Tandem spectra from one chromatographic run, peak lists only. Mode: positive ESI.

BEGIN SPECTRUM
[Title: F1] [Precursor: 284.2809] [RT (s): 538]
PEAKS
[282.2780,100]; [177.1229,94]; [263.7310,94]; [265.0675,92]; [203.1450,79]
[231.2152,79]; [135.0563,78]; [282.1910,78]; [159.0848,76]; [167.1442,76]
[95.0886,75]; [201.1615,75]; [147.1119,70]; [186.9797,69]; [251.1348,69]
[102.0899,66]; [122.1067,66]; [149.1295,66]; [141.1296,64]; [161.0918,61]
[157.1005,60]; [209.1901,60]; [227.1369,60]; [143.0845,58]; [165.0692,58]
[207.1357,58]; [99.0781,57]; [247.2429,57]; [268.2949,57]; [57.0874,55]
[171.0304,55]; [218.1160,55]; [260.0754,54]; [201.8904,52]; [263.8894,52]
END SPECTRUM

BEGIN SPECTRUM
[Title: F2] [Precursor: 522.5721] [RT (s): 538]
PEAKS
[174.0716,100]; [319.1007,98]; [303.1575,89]; [188.1135,84]; [381.6725,82]
[359.1905,81]; [237.1122,77]; [369.7298,77]; [456.8299,74]; [275.1017,73]
[325.2162,73]; [385.8128,73]; [264.8732,71]; [293.1952,71]; [491.2642,71]
[146.0349,68]; [392.7039,68]; [504.8773,68]; [353.1509,66]; [484.3018,66]
[519.3205,66]; [121.0643,64]; [237.0907,64]; [319.8833,64]; [327.1679,64]
[479.3871,64]; [279.1170,63]; [389.9677,63]; [468.2451,63]; [279.0837,61]
[351.1752,60]; [480.9963,60]; [270.3189,58]; [305.0421,58]; [520.5769,55]
END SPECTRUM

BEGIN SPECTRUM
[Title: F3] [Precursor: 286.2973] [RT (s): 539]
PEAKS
[284.2958,100]; [268.3009,15]; [146.0638,10]; [144.0934,9]; [153.1298,9]
[229.1511,9]; [123.1195,9]; [248.2449,9]; [229.2174,9]; [270.1727,9]
[250.0638,8]; [221.1186,8]; [145.0985,8]; [225.1677,8]; [160.0478,8]
[279.7659,8]; [135.1142,7]; [119.0842,7]; [252.7618,7]; [171.1120,7]
[197.0029,7]; [284.0900,7]; [220.9302,6]
END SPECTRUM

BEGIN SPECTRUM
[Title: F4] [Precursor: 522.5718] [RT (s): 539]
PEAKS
[193.0424,100]; [173.0256,83]; [201.1333,83]; [417.2646,78]; [171.0157,76]
[475.1178,76]; [520.5673,76]; [201.1785,75]; [272.1357,75]; [328.0038,73]
[289.1812,71]; [209.1342,70]; [252.8663,70]; [413.2698,70]; [451.3340,70]
[468.2066,70]; [520.3280,66]; [261.1518,61]; [370.1320,61]; [415.7292,61]
[519.3079,61]; [147.1148,59]; [253.0435,59]; [271.3123,59]; [503.6754,59]
END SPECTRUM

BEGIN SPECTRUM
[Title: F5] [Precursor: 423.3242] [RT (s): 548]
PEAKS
[218.9194,100]; [296.2020,100]; [273.1052,96]; [352.7026,95]; [216.9238,91]
[288.9258,91]; [421.2753,87]; [420.2051,84]; [159.1151,82]; [421.4013,80]
[171.1176,78]; [175.1553,78]; [211.0959,78]; [124.1185,76]; [169.1004,75]
[181.0889,75]; [282.0810,75]; [353.2631,75]; [421.3092,75]; [341.2920,73]
[405.2339,73]; [289.9196,71]; [145.9052,69]; [296.1677,69]; [220.9293,67]
[387.3668,67]; [227.1851,65]; [305.2232,65]; [405.3661,65]; [295.1890,64]
[353.0952,64]; [421.2300,56]
END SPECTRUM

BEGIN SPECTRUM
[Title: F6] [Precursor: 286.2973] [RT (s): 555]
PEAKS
[284.2872,100]; [220.9377,75]; [284.1197,71]; [146.1118,69]; [267.2133,68]
[257.0701,65]; [222.8618,63]; [166.1318,61]; [268.3013,59]; [165.1304,57]
[268.9208,57]; [127.1542,55]; [283.0774,55]; [240.2234,53]; [182.0728,52]
[109.9910,51]; [175.1444,49]; [195.1187,49]
END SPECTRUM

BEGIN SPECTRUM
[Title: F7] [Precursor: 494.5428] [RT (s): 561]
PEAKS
[226.9488,100]; [491.5415,89]; [453.7845,83]; [347.1695,68]; [177.1163,65]
[361.1692,65]; [479.3472,65]; [229.1326,64]; [288.9249,57]; [123.1158,55]
[290.1833,53]; [413.2262,53]; [491.8062,53]; [492.5434,53]; [121.0663,52]
[270.3330,52]; [382.8343,52]; [491.2820,52]; [362.9380,51]; [478.2715,50]
[272.2074,49]; [172.8578,48]; [385.2248,48]; [423.3308,48]; [474.7136,48]
[233.1568,47]; [253.0715,44]; [283.1610,44]; [285.2613,44]; [429.2520,44]
[182.0485,43]; [457.3271,43]; [465.4494,43]; [475.2601,43]; [213.1302,42]
[280.1450,42]
END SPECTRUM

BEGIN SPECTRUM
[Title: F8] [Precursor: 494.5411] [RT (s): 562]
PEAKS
[226.9487,100]; [288.9219,95]; [375.6887,77]; [492.5528,74]; [313.2121,67]
[451.8112,67]; [113.0637,64]; [275.1576,64]; [223.0728,62]; [469.7963,62]
[424.2939,61]; [489.8136,60]; [281.1487,58]; [229.1086,57]; [303.0291,57]
[161.0967,56]; [123.1137,55]; [177.1681,54]; [410.3048,54]; [167.0875,52]
[387.1467,52]; [270.3195,51]; [373.2239,51]; [273.1869,50]; [450.9782,50]
[453.2253,49]; [325.1405,48]; [274.8044,46]; [442.2762,46]; [154.1336,45]
[359.1864,45]; [376.2096,45]; [404.3842,45]; [140.9877,44]; [454.3275,44]
[471.8346,44]
END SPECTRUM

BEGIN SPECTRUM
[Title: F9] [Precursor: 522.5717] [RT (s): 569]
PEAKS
[270.3177,100]; [520.5621,54]; [166.0910,50]; [250.1077,47]; [312.1636,45]
[214.1602,42]; [493.0964,42]; [187.0749,41]; [502.4208,40]; [513.4141,40]
[163.1087,40]; [226.9449,40]; [482.3022,40]; [189.1631,37]; [390.2467,37]
[397.8318,37]; [383.2955,36]; [271.3055,36]; [388.8601,36]; [498.4850,36]
[124.1206,35]; [155.9029,35]; [261.1196,35]; [243.1692,34]; [250.8857,34]
[289.1437,34]; [133.0860,33]; [475.3257,33]; [123.0807,32]; [193.0920,32]
[335.0334,32]; [298.3428,31]; [456.8469,31]
END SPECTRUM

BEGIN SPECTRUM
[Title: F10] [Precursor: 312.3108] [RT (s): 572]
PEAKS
[310.1343,100]; [175.2004,68]; [185.1288,66]; [310.2511,66]; [135.0636,60]
[249.1619,56]; [143.0278,53]; [145.1012,52]; [119.0888,49]; [192.1094,47]
[303.0787,47]; [310.3072,47]
END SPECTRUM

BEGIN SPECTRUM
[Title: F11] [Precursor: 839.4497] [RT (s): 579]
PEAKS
[226.9511,100]; [583.2535,87]; [566.8846,69]; [702.8727,67]; [836.4727,41]
[221.8892,39]; [430.9113,38]; [837.5709,38]; [158.9633,37]; [184.0723,37]
[255.0076,37]; [291.1549,36]; [236.1271,34]; [420.2915,33]; [545.8345,33]
[634.8367,33]; [403.2619,31]; [528.7662,31]; [357.0071,31]; [579.2747,31]
[216.9220,29]; [231.1473,29]; [379.1776,29]; [387.1794,29]; [429.2117,29]
[572.3358,29]; [329.0182,29]; [374.1602,29]; [498.9354,29]; [530.3096,29]
[584.3296,29]; [667.0728,29]; [707.4300,29]; [153.0563,28]; [185.0746,28]
[295.1553,28]
END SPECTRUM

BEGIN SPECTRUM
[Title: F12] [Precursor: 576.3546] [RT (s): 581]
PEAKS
[442.8983,100]; [573.3986,86]; [216.9157,80]; [439.2575,78]; [536.8318,78]
[406.2118,74]; [513.3558,74]; [540.3466,72]; [156.9933,70]; [261.0168,70]
[121.1016,68]; [175.1473,66]; [429.2941,65]; [439.7567,65]; [444.8699,65]
[163.0758,64]; [276.1724,64]; [265.1779,62]; [301.1720,62]; [306.1713,62]
[447.3094,62]; [506.7889,62]; [439.1600,59]; [507.2281,59]; [573.8329,59]
[573.9026,59]; [362.9308,58]; [265.1357,57]; [517.3361,57]; [460.3292,55]
[133.0861,53]; [226.9601,53]; [435.2608,53]; [574.4055,53]; [514.7546,51]
END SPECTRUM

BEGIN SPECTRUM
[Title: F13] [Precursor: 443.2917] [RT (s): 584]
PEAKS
[397.2712,100]; [398.2693,31]; [441.2727,29]; [294.1982,26]; [441.3211,23]
[306.9003,19]; [165.0534,13]; [123.1223,12]; [227.1183,12]; [313.2116,12]
[250.1449,11]; [425.2366,11]; [184.8869,11]; [226.1656,11]; [289.2920,10]
[441.7756,10]; [400.2899,10]; [418.3169,10]; [135.0791,10]; [378.8811,10]
[341.1952,10]; [355.2288,10]; [125.0600,9]; [363.2254,9]; [413.2038,9]
[269.9364,9]; [291.2349,9]; [436.0903,9]; [308.8943,8]; [394.2623,8]
[440.3440,8]; [365.1021,8]; [399.2773,8]
END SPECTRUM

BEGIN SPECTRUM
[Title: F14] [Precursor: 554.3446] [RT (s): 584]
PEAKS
[551.6300,100]; [552.6307,45]; [550.6298,43]; [399.2333,31]; [282.0499,28]
[173.0748,25]; [133.0834,25]; [177.0589,25]; [119.0904,24]; [439.2755,24]
[551.5190,23]; [324.3689,23]; [524.2426,23]; [402.3131,22]; [524.3428,21]
[552.3591,21]; [551.8837,20]; [539.9935,20]; [221.1357,20]; [494.2273,19]
[309.2127,19]; [362.9107,19]; [518.8249,19]; [331.1425,18]; [420.8852,18]
[477.5053,18]; [348.1637,17]; [551.3599,15]
END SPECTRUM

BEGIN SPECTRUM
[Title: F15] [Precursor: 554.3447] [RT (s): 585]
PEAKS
[551.6337,100]; [551.8787,59]; [551.3533,53]; [552.6286,36]; [543.3848,32]
[550.6281,31]; [319.2284,24]; [550.6815,23]; [552.3618,23]; [431.1592,21]
[231.1676,21]; [445.3115,21]; [268.1087,20]; [525.2689,20]; [214.1542,19]
[399.2816,19]; [543.8766,19]; [195.1187,18]; [550.1185,18]; [217.1499,18]
[552.5142,18]; [263.1202,18]; [359.2014,18]; [297.3053,17]; [226.2557,17]
[324.8175,17]; [437.2803,16]; [389.8572,16]; [451.2656,16]; [248.1347,15]
[346.7841,15]; [507.2496,15]
END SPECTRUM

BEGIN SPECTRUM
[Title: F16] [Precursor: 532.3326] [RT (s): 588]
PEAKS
[320.6883,100]; [491.3172,77]; [530.3749,70]; [529.8041,50]; [401.1454,49]
[510.8155,49]; [330.9080,48]; [363.9170,48]; [139.1506,47]; [244.0203,47]
[320.8701,47]; [139.1177,46]; [529.2866,46]; [529.4835,45]; [226.9502,42]
[462.8432,42]; [521.3599,42]; [165.0871,41]; [232.1345,41]; [530.8307,41]
[158.9620,41]; [379.9715,41]; [488.4847,40]; [177.0858,39]; [190.0977,39]
[488.3125,39]; [219.0812,38]; [233.1571,37]; [320.1860,37]; [329.2377,37]
[118.9734,36]; [521.8770,36]; [530.5328,36]; [453.7730,35]; [467.8060,35]
[529.4375,35]
END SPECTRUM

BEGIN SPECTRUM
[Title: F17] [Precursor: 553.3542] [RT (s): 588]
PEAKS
[550.6292,100]; [551.6318,80]; [551.3629,30]; [263.2626,16]; [397.7168,14]
[448.2863,14]; [188.0971,13]; [492.8712,13]; [521.5543,13]; [283.2619,12]
[431.1763,11]; [532.3771,11]; [135.0448,11]; [307.1940,11]; [181.1209,10]
[217.1530,10]; [311.2958,10]; [512.1388,10]; [241.2241,9]; [231.1346,9]
[331.1941,9]; [481.3631,9]
END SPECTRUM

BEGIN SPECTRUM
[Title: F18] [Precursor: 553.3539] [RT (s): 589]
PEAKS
[551.6345,100]; [550.6281,98]; [551.3281,48]; [551.8302,13]; [121.0994,12]
[189.1659,12]; [415.2139,12]; [515.3550,12]; [524.3669,11]; [254.2003,11]
[469.8356,10]; [534.6572,10]; [297.1890,10]; [352.9041,10]; [270.2805,10]
[197.1285,9]; [199.1258,9]; [296.3250,9]; [418.8758,9]; [489.3340,9]
[262.9333,9]; [361.2567,9]; [536.9929,9]; [543.8820,9]; [149.1369,9]
[267.0738,9]; [433.3113,8]; [537.4080,8]; [351.2536,8]; [489.2064,8]
[510.3073,8]; [551.7472,8]; [151.1414,8]
END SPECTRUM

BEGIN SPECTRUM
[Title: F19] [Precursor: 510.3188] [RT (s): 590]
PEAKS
[508.5811,100]; [508.5403,18]; [326.1464,16]; [210.1080,15]; [433.0131,15]
[508.3814,15]; [172.1209,14]; [370.0935,14]; [507.3222,14]; [306.8954,13]
[453.7767,13]; [508.3445,12]; [397.2287,12]; [508.0843,12]; [229.0365,12]
[507.2144,12]; [175.1446,11]; [220.9291,11]; [443.8727,11]; [158.9594,11]
[223.1503,11]; [238.9606,11]; [424.1672,11]; [123.0387,11]; [270.2772,11]
[342.1783,11]; [212.0713,11]; [423.2729,11]; [329.2520,10]; [373.2167,10]
[508.6587,10]
END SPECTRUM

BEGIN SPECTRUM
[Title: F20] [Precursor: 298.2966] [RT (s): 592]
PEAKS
[296.2597,100]; [258.2778,98]; [184.8935,91]; [187.0149,91]; [209.0936,81]
[212.8718,81]; [110.1058,80]; [252.8817,72]; [187.0775,69]; [253.8321,69]
[296.7497,69]; [223.2066,67]
END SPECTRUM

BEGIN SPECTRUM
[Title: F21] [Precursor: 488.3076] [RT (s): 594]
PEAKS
[351.2000,100]; [486.2888,92]; [119.1036,82]; [486.5009,70]; [278.2031,69]
[351.6935,66]; [469.7100,64]; [486.8010,62]; [477.3321,59]; [485.2740,59]
[229.1266,53]; [159.1123,51]; [317.2863,51]; [425.1921,50]; [133.0836,45]
[298.8447,43]; [354.8937,43]; [404.2721,42]; [226.9507,40]; [330.1623,40]
[346.1173,40]; [397.2243,40]; [441.8368,40]; [486.3648,34]
END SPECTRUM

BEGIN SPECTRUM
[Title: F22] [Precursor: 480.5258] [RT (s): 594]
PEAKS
[421.7519,100]; [258.2522,97]; [321.1479,76]; [411.1223,74]; [290.2546,72]
[180.0723,71]; [433.2943,71]; [141.0940,69]; [123.1137,66]; [347.1919,64]
[207.0381,62]; [243.2062,62]; [439.3095,60]; [478.5266,57]
END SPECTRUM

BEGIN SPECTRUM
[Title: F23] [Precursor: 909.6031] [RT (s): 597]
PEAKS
[226.9474,100]; [430.9120,61]; [627.2906,56]; [770.8306,54]; [433.2274,52]
[165.0535,50]; [227.9560,50]; [839.4952,49]; [165.1251,44]; [592.3787,43]
[362.2211,41]; [381.2635,40]; [437.8335,40]; [837.9979,40]; [907.4773,40]
[158.9640,39]; [496.0254,38]; [314.2693,37]; [157.0577,37]; [629.2198,37]
[258.1591,36]; [362.9345,35]; [369.8821,35]; [586.1851,34]; [905.5654,34]
[247.1604,33]; [318.0734,33]; [402.3492,33]; [410.3240,33]; [439.1421,33]
[477.2726,33]; [585.1785,33]; [864.5452,33]; [907.5623,33]; [113.0593,32]
[216.9268,32]
END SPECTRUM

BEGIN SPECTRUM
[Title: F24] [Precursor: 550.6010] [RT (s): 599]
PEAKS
[298.3464,100]; [267.1067,85]; [548.6225,85]; [547.3438,76]; [137.0622,69]
[375.2461,65]; [481.2633,65]; [72.0872,64]; [471.8054,64]; [537.0167,63]
[303.1441,62]; [490.7886,62]; [516.7709,62]; [544.8346,62]; [466.8386,60]
[282.3185,58]; [203.1453,56]; [429.3150,56]; [490.2685,56]; [362.9424,55]
[547.2343,55]; [175.1501,54]; [218.9195,54]; [383.2182,54]; [464.3178,54]
[135.0796,53]; [526.6670,53]; [548.4716,50]; [294.9464,49]; [296.3391,49]
[415.8635,49]; [467.3117,49]; [273.1711,47]; [397.2332,47]; [411.2335,47]
[529.3652,47]
END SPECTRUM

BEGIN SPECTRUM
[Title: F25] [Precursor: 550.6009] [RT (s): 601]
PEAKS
[298.3499,100]; [226.9603,93]; [123.1162,74]; [380.7251,74]; [254.1531,68]
[484.8503,68]; [280.8992,67]; [188.1165,64]; [330.1668,64]; [293.6934,62]
[495.7215,60]; [523.0788,59]; [151.1123,56]; [205.1216,56]; [414.8699,56]
[278.0479,55]; [509.9710,55]; [177.1629,52]; [281.1628,52]; [299.2964,52]
[202.9044,49]; [357.8872,49]; [439.8072,49]; [548.6133,49]; [417.2813,48]
[547.3442,48]; [481.2786,37]
END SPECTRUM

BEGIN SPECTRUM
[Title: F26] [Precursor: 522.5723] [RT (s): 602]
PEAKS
[270.3180,100]; [520.5733,53]; [184.8893,44]; [404.1452,36]; [99.0862,34]
[226.9514,34]; [155.1759,33]; [223.1091,33]; [388.8445,33]; [321.8589,30]
[489.3260,30]; [251.2236,30]; [520.8236,29]; [387.7353,29]; [97.0679,28]
[487.6985,28]; [496.2933,28]; [151.1098,27]; [252.8729,27]; [480.2423,26]
[488.3340,26]; [252.8982,25]; [264.2715,24]; [338.1376,24]; [353.6940,24]
[382.4161,24]; [456.4862,24]; [365.1944,23]; [415.1902,23]; [417.8791,23]
[336.7812,22]
END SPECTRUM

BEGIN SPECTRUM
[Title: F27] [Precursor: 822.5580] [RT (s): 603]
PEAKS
[184.0758,100]; [286.9947,95]; [226.9522,91]; [313.2725,88]; [179.0700,66]
[419.3246,64]; [181.0864,62]; [531.3682,62]; [819.5142,62]; [158.9671,60]
[163.0099,60]; [818.5229,59]; [818.6129,59]; [330.1776,57]; [145.1658,56]
[312.2345,56]; [319.1870,55]; [484.7758,55]; [578.5223,55]; [206.1690,52]
[272.0638,52]; [468.1942,52]; [400.1939,51]; [357.2964,49]; [592.5118,49]
[212.1180,48]; [387.2221,47]; [544.3239,47]; [312.1607,46]; [577.5175,46]
[141.0589,45]; [226.8914,45]; [362.9277,45]; [485.3149,45]; [819.4216,45]
[339.2840,44]
END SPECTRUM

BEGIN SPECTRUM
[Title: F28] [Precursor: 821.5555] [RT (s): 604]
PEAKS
[819.5321,100]; [817.5062,71]; [539.2909,70]; [497.3040,44]; [818.5256,43]
[453.2216,40]; [325.2055,38]; [373.1398,38]; [437.2685,37]; [393.2739,36]
[414.7721,36]; [242.8621,35]; [271.0664,34]; [275.1579,34]; [123.1230,34]
[498.9239,34]; [158.9619,32]; [496.3458,32]; [755.4661,32]; [819.7852,32]
[230.0980,31]; [349.1382,31]; [383.1165,31]; [467.2122,31]; [786.0468,31]
[206.1316,30]; [286.1263,30]; [427.0989,30]; [685.4957,30]; [412.2346,30]
[468.2151,30]; [817.4107,30]; [226.9540,29]; [298.2673,29]; [313.2724,29]
[171.0859,28]
END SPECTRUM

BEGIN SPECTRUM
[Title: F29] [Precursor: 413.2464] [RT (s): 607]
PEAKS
[301.1433,100]; [411.4691,96]; [410.4703,63]; [110.0725,45]; [279.1370,44]
[315.1632,37]; [411.3411,37]; [303.1472,33]; [191.0263,32]; [271.1942,31]
[300.8162,31]; [411.2999,31]; [227.7402,30]; [109.0996,30]
END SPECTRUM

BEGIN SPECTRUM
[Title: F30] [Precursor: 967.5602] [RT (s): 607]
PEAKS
[495.2999,100]; [494.5657,48]; [496.3042,20]; [495.5626,20]; [226.9609,9]
[259.1616,9]; [305.1394,9]; [400.2052,9]; [680.4089,9]; [347.1886,8]
[812.8421,8]; [352.9116,8]; [303.1714,8]; [430.9158,8]; [495.1537,8]
[216.9243,8]; [286.9887,8]; [417.1952,7]; [486.8235,7]; [829.5522,7]
[297.1753,7]; [411.0796,7]; [413.2008,7]; [497.3074,7]; [342.1599,7]
[567.3212,7]; [583.3998,7]; [441.2309,7]; [247.1266,7]; [294.9357,7]
[596.4073,7]; [609.2977,7]; [263.1528,6]; [269.1006,6]; [360.8898,6]
[473.3190,6]
END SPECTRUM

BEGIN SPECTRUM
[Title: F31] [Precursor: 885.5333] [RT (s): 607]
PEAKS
[495.3005,100]; [413.2673,63]; [496.3032,32]; [494.5637,27]; [495.5682,25]
[410.4695,22]; [362.9273,10]; [301.1331,10]; [337.1313,9]; [466.5400,9]
[399.2184,9]; [199.1511,9]; [197.1117,8]; [319.1719,8]; [432.1769,8]
[598.8204,8]; [226.9509,8]; [492.5531,7]; [497.3616,7]; [305.1311,7]
[305.7760,7]; [424.2861,7]; [534.2432,7]; [602.9379,7]; [417.2440,7]
[248.7938,7]; [657.3862,7]; [301.2202,7]; [529.2408,7]; [752.7278,7]
[816.5060,7]; [247.1673,7]; [389.2841,7]; [419.2221,7]; [571.3253,7]
[707.4598,7]
END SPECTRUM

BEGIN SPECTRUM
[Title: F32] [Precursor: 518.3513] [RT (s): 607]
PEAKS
[473.3138,100]; [305.1289,67]; [361.1922,52]; [306.1410,48]; [474.3174,42]
[515.3480,37]; [451.3726,35]; [440.2073,31]; [481.3020,31]; [404.1525,30]
[452.3657,30]; [381.3732,28]; [516.3657,28]; [294.9460,27]; [264.1223,27]
[515.3002,27]; [160.0855,25]; [249.0752,25]; [121.0994,25]; [289.1370,25]
[382.2871,24]; [289.1743,23]; [475.3199,23]; [362.1996,23]; [497.3394,23]
[412.4527,22]; [428.8239,22]; [418.2565,20]
END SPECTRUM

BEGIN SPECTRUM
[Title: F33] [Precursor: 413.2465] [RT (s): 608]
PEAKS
[410.4717,100]; [301.1364,62]; [411.4657,51]; [127.1070,43]; [411.2919,42]
[117.9659,41]; [189.0138,41]; [110.1120,40]; [367.1695,40]; [123.1180,38]
[131.1528,38]; [151.1141,35]; [109.0986,34]; [371.1571,34]; [234.8798,34]
[411.2401,32]; [349.1746,31]; [277.9174,30]; [310.3162,29]; [326.3111,29]
[339.2681,28]; [271.1968,27]; [372.1721,27]
END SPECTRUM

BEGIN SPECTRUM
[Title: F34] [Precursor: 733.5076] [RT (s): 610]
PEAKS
[226.9495,100]; [158.9626,52]; [474.3815,49]; [385.2182,45]; [496.3682,44]
[731.4818,44]; [369.2242,43]; [430.9121,40]; [506.3890,40]; [252.8846,36]
[236.1443,35]; [451.2526,34]; [296.0949,33]; [522.6031,33]; [244.1349,32]
[464.9255,31]; [207.1009,31]; [700.9360,31]; [303.2297,29]; [439.2424,29]
[493.2790,29]; [730.5488,29]; [149.0588,28]; [457.3950,27]; [475.3813,27]
[125.0623,26]; [195.0018,26]; [243.1315,26]; [252.0308,26]; [261.1416,26]
[458.3788,26]; [524.3875,26]; [687.4861,26]; [173.1325,25]; [184.0707,25]
[285.1335,25]
END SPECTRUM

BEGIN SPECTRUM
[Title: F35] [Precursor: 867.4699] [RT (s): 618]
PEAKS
[865.5101,100]; [226.9512,28]; [184.0728,20]; [362.9243,19]; [335.1978,17]
[583.2474,16]; [865.6287,16]; [419.2633,14]; [485.3059,13]; [388.8489,13]
[498.3124,13]; [863.5536,12]; [865.5831,12]; [430.9136,12]; [313.2445,11]
[455.2452,11]; [609.2589,11]; [584.2276,11]; [740.4282,11]; [367.1593,11]
[240.1839,10]; [336.2188,10]; [479.2047,10]; [865.0632,10]; [790.4114,10]
[320.8671,10]; [751.4570,10]; [796.7748,10]; [159.9673,9]; [306.8923,9]
[362.1011,9]; [363.1016,9]; [399.1752,9]; [591.2333,9]; [614.5859,9]
[625.8666,9]
END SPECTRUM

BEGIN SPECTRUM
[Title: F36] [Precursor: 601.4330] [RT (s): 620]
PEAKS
[226.9489,100]; [599.4623,66]; [294.9455,64]; [599.4241,63]; [598.3907,55]
[315.1591,44]; [362.9239,41]; [598.4932,41]; [256.2187,38]; [304.2218,36]
[109.0947,35]; [174.1553,35]; [293.2288,35]; [391.2532,35]; [586.4794,35]
[599.3358,35]; [502.3397,34]; [566.4208,34]; [537.4117,34]; [566.8726,34]
[583.4332,34]; [599.8523,34]; [598.4312,33]; [201.9466,31]; [259.2028,31]
[343.2203,31]; [348.1974,31]; [477.2839,31]; [227.9561,30]; [271.2068,30]
[556.7525,30]; [175.1074,30]; [221.9268,30]; [510.2705,30]; [599.3826,30]
[158.9641,29]
END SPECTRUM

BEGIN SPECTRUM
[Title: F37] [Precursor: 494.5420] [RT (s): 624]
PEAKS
[492.5510,100]; [362.9196,79]; [226.9540,77]; [288.9291,50]; [294.9378,44]
[308.8075,40]; [172.8684,38]; [490.4174,36]; [463.2710,34]; [187.1538,34]
[274.8079,34]; [413.7915,31]; [151.0484,31]; [243.2964,31]; [460.2775,31]
[482.0049,30]; [321.8725,29]; [339.2173,29]; [420.2820,29]; [141.1272,29]
[463.3141,29]; [218.1571,28]; [427.8228,28]; [437.2349,27]; [425.8949,27]
[360.3568,26]; [385.1836,26]; [423.7531,26]; [458.2176,26]; [403.8323,25]
[492.2835,25]
END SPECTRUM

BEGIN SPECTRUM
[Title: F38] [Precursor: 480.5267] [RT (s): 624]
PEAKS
[478.5290,100]; [314.1287,89]; [110.1038,77]; [299.2028,77]; [167.1776,76]
[477.3324,73]; [272.2011,70]; [281.0087,69]; [441.3227,67]; [463.3398,64]
[162.0910,61]; [228.2690,61]; [226.9539,59]; [243.2808,53]; [439.3181,53]
[478.8685,53]; [440.4075,51]
END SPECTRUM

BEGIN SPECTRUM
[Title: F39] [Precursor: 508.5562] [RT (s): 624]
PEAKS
[373.1626,100]; [405.2293,74]; [294.9356,70]; [442.8668,68]; [461.2986,68]
[288.9249,65]; [397.2484,57]; [490.6555,57]; [95.0858,55]; [200.8679,55]
[439.1638,55]; [469.3179,55]; [505.3119,55]; [506.5465,55]; [222.9095,54]
[155.0566,52]; [226.9539,51]; [257.2969,51]; [358.1124,51]; [427.1850,51]
[371.1563,49]; [505.5201,48]; [492.5529,46]
END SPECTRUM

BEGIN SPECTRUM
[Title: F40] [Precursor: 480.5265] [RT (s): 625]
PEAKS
[243.2864,100]; [256.2968,84]; [437.3757,84]; [286.3106,79]; [460.1739,79]
[238.1208,75]; [242.2817,75]; [374.3621,75]; [444.3075,74]; [412.5080,72]
[322.7113,70]; [197.0916,68]; [477.5050,68]; [374.7935,65]; [477.3324,65]
[478.3796,63]; [271.0524,61]; [226.9457,60]
END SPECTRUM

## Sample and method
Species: Cyanobacteria
Acquired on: maXis
Preparation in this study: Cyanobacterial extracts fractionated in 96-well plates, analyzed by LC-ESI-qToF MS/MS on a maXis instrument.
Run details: method: LC-ESI-qToF MS/MS, maXis
Title: Cyanobacteria
